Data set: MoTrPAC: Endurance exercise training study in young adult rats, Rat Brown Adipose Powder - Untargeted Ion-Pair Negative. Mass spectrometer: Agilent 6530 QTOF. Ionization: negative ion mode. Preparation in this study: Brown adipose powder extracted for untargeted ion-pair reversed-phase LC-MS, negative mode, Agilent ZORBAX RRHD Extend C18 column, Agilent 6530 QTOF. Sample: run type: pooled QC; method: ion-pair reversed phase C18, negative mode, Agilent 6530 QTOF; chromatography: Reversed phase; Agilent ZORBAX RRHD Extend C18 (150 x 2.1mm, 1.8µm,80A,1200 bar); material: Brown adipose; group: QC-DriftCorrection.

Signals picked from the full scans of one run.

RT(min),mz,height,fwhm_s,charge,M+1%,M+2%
15.15,1152.163,3.4e3,6,1,39,-
15.15,636.352,3.2e3,7,-,-,-
15.15,680.362,3.2e3,6,1,49,-
15.15,569.322,2.8e3,6,-,-,-
15.17,401.899,5.1e3,13,-,-,-
15.17,826.786,4.7e3,11,-,-,-
15.17,607.262,3.6e3,5,-,-,-
15.17,593.367,2.7e3,4,-,-,-
15.17,629.245,2.2e3,5,-,-,-
15.19,381.232,9.3e3,5,-,-,-
15.19,571.854,6.5e3,13,-,-,-
15.19,594.268,6.4e3,5,1,29,-
15.19,486.876,6.3e3,13,-,-,-
15.19,572.304,5.8e3,6,1,34,-
15.19,473.231,4.6e3,5,-,-,-
15.19,996.742,3.5e3,9,-,-,-
15.19,764.088,3.1e3,10,-,-,-
15.19,849.065,3.0e3,12,-,-,-
15.19,367.232,2.9e3,14,-,-,-
15.19,656.366,2.8e3,5,1,49,-
15.19,574.333,2.6e3,5,-,-,-
15.19,764.224,2.6e3,4,-,-,-
15.20,656.831,6.2e3,11,-,-,-
15.20,741.809,5.7e3,11,-,-,-
15.20,594.133,5.5e3,11,1,31,-
15.20,679.110,4.3e3,11,1,30,-
15.20,911.764,3.7e3,10,-,-,-
15.20,297.244,3.6e3,5,-,-,-
15.20,679.248,3.0e3,4,-,-,-
15.20,651.079,2.6e3,9,-,-,-
15.20,1081.719,2.6e3,10,-,-,-
15.20,1166.694,2.1e3,10,-,-,-
15.20,934.043,2.1e3,12,-,-,-
15.20,849.200,1.9e3,4,-,-,-
15.22,438.268,4.0e3,5,1,42,-
15.22,502.295,3.9e3,5,1,32,-
15.22,593.305,2.3e3,6,-,-,-
15.24,716.256,1.0e4,6,1,30,-
15.24,604.363,8.4e3,5,1,30,-
15.24,801.234,7.7e3,6,1,26,-
15.24,425.258,5.9e3,5,1,26,-
15.24,886.213,5.7e3,6,1,35,-
15.24,549.320,5.3e3,6,1,38,23
15.24,461.323,5.0e3,6,1,32,30
15.24,971.189,4.7e3,5,1,39,-
15.24,543.328,3.9e3,5,-,-,-
15.24,1056.168,3.6e3,5,-,-,-
15.24,386.195,3.4e3,4,-,-,-
15.24,923.654,3.3e3,4,-,-,-
15.24,1141.145,3.0e3,5,-,-,-
15.24,692.316,2.8e3,9,1,57,-
15.24,398.328,2.8e3,5,-,-,-
15.24,161.094,2.7e3,5,-,-,-
15.24,205.083,2.6e3,7,-,-,-
15.24,804.252,2.3e3,4,-,-,-
15.24,568.324,2.2e3,4,-,-,-
15.24,719.276,2.0e3,4,-,-,-
15.25,563.272,9.2e3,5,1,19,-
15.25,668.314,7.8e3,4,1,37,-
15.25,687.385,7.4e3,5,1,38,-
15.25,458.350,6.0e3,5,1,34,-
15.25,753.292,6.0e3,4,-,-,-
15.25,838.270,5.8e3,4,-,-,-
15.25,923.246,4.1e3,4,-,-,-
15.25,648.249,4.0e3,5,1,35,-
15.25,733.227,3.3e3,4,-,-,-
15.25,818.205,3.1e3,4,-,-,-
15.25,63.993,3.0e3,19,-,-,-
15.25,684.408,2.7e3,5,1,47,-
15.25,1008.224,2.7e3,4,-,-,-
15.25,673.369,2.6e3,5,-,-,-
15.25,461.363,2.4e3,4,-,-,-
15.25,494.329,1.9e3,6,-,-,-
15.27,924.371,7.2e3,5,1,42,28
15.27,585.304,6.0e3,6,-,-,-
15.27,707.212,4.2e3,5,-,-,-
15.27,469.284,4.0e3,5,-,-,-
15.27,460.284,3.7e3,5,-,-,-
15.27,792.190,3.4e3,3,-,-,-
15.27,526.459,2.3e3,5,-,-,-
15.27,1126.609,2.2e3,6,-,-,-
15.27,461.288,2.1e3,6,-,-,-
15.27,665.339,2.0e3,4,-,-,-
15.27,382.257,2.0e3,6,-,-,-
15.29,622.234,7.6e3,4,-,-,-
15.29,1078.667,6.0e3,4,1,52,-
15.29,1019.652,6.0e3,5,1,42,21
15.29,534.282,5.0e3,6,-,-,-
15.29,1117.564,4.5e3,5,1,39,-
15.29,513.311,2.7e3,5,-,-,-
15.29,877.167,2.3e3,4,-,-,-
15.29,1041.632,2.2e3,6,-,-,-
15.29,727.414,2.0e3,9,1,57,-
15.29,633.353,2.0e3,5,-,-,-
15.30,1032.587,8.5e3,5,1,48,16
15.30,362.195,5.5e3,6,-,-,-
15.30,359.221,5.0e3,5,-,-,-
15.30,806.501,4.0e3,9,-,-,-
15.30,143.992,3.6e3,18,-,-,-
15.30,721.327,3.4e3,7,1,31,-
15.30,528.474,3.4e3,15,-,-,-
15.30,515.276,2.8e3,4,-,-,-
15.30,382.296,2.8e3,4,-,-,-
15.30,530.302,2.5e3,5,-,-,-
15.30,529.477,1.9e3,7,-,-,-
15.32,1134.657,5.0e3,5,1,62,-
15.32,820.517,3.7e3,7,1,56,26
15.32,724.302,3.4e3,7,1,34,-
15.32,1131.676,2.9e3,5,1,58,-
15.32,718.354,2.3e3,6,1,41,-
15.32,353.217,2.2e3,9,-,-,-
15.32,792.484,2.2e3,8,-,-,-
15.32,385.271,2.0e3,5,-,-,-
15.32,664.418,1.9e3,6,1,49,-
15.34,540.332,5.5e3,6,1,29,-
15.34,455.410,4.1e3,4,-,-,-
15.34,807.507,3.6e3,6,1,46,-
15.34,804.536,2.5e3,4,-,-,-
15.34,904.568,2.4e3,5,1,76,-
15.34,477.392,2.2e3,4,-,-,-
15.34,394.182,1.8e3,4,-,-,-
15.35,1045.667,8.8e3,5,1,60,21
15.35,472.232,8.4e3,8,-,-,-
15.35,950.387,6.2e3,5,1,43,24
15.35,381.247,3.4e3,12,-,-,-
15.35,1067.650,3.4e3,5,1,61,-
15.37,572.318,9.8e3,6,1,34,10
15.37,982.208,8.6e3,10,1,29,16
15.37,413.291,7.3e3,5,-,-,-
15.37,351.221,6.2e3,5,-,-,-
15.37,1067.186,5.3e3,11,1,47,19
15.37,484.365,5.0e3,6,1,37,-
15.37,742.270,3.9e3,5,-,-,-
15.37,1152.164,3.8e3,10,1,27,-
15.37,569.344,3.1e3,6,-,-,-
15.37,487.340,2.9e3,7,1,40,-
15.37,608.355,2.6e3,6,-,-,-
15.37,1152.628,2.4e3,5,1,67,-
15.37,583.257,2.2e3,4,-,-,-
15.37,827.249,2.1e3,6,-,-,-
15.37,704.298,2.1e3,5,-,-,-
15.37,494.214,2.0e3,7,-,-,-
15.39,684.298,5.3e3,5,-,-,-
15.39,1026.319,2.4e3,9,1,48,-
15.39,769.277,2.4e3,5,-,-,-
15.40,321.211,9.5e3,5,1,24,-
15.40,1058.603,7.4e3,6,1,66,20
15.40,1143.580,4.3e3,5,1,65,-
15.40,966.640,3.1e3,4,1,47,-
15.40,363.221,2.6e3,5,-,-,-
15.40,547.321,1.8e3,6,-,-,-
15.42,1078.668,8.6e3,7,1,73,23
15.42,957.595,8.3e3,5,1,49,21
15.42,818.204,8.0e3,7,1,36,11
15.42,662.365,6.0e3,5,1,32,-
15.42,903.181,5.6e3,7,1,35,-
15.42,988.159,4.5e3,7,1,32,-
15.42,541.290,4.3e3,5,1,32,-
15.42,979.577,4.0e3,4,1,56,-
15.42,1052.335,3.6e3,9,-,-,-
15.42,1064.554,3.0e3,4,-,-,-
15.42,645.277,3.0e3,4,-,-,-
15.44,1104.683,7.7e3,5,1,63,23
15.44,1084.620,7.0e3,5,1,52,-
15.44,665.341,6.0e3,7,1,48,-
15.44,1163.646,4.0e3,7,1,64,28
15.44,1169.597,3.6e3,4,1,59,-
15.44,437.291,3.1e3,10,-,-,-
15.44,568.346,2.6e3,12,-,-,-
15.44,613.289,2.5e3,5,-,-,-
15.44,832.518,2.1e3,5,1,51,-
15.45,923.246,1.0e4,6,1,32,-
15.45,774.565,7.2e3,4,1,43,-
15.45,729.387,5.7e3,6,1,44,-
15.45,435.252,4.5e3,6,-,-,-
15.45,748.549,4.3e3,4,1,51,-
15.45,633.352,3.9e3,6,1,37,-
15.45,529.427,3.3e3,4,-,-,-
15.45,498.249,3.2e3,6,1,38,-
15.45,1189.660,3.1e3,5,1,69,-
15.45,506.326,2.7e3,6,-,-,-
15.45,1073.136,2.6e3,7,-,-,-
15.47,1008.224,6.7e3,6,1,39,12
15.47,395.249,6.1e3,5,1,29,-
15.47,1093.202,6.0e3,5,1,41,-
15.47,507.442,4.4e3,4,1,39,-
15.47,1178.178,3.5e3,6,1,39,-
15.47,821.434,3.5e3,5,-,-,-
15.47,420.198,2.7e3,5,-,-,-
15.47,457.400,2.4e3,5,-,-,-
15.47,435.128,2.4e3,5,-,-,-
15.47,1158.115,1.9e3,7,-,-,-
15.47,1053.340,1.9e3,10,-,-,-
15.49,656.831,5.9e3,5,-,-,-
15.49,848.581,5.5e3,4,1,64,-
15.49,826.786,5.3e3,4,-,-,-
15.49,822.566,4.0e3,5,-,-,-
15.49,911.763,3.4e3,5,-,-,-
15.49,313.169,2.4e3,38,-,-,-
15.49,1081.717,2.1e3,4,-,-,-
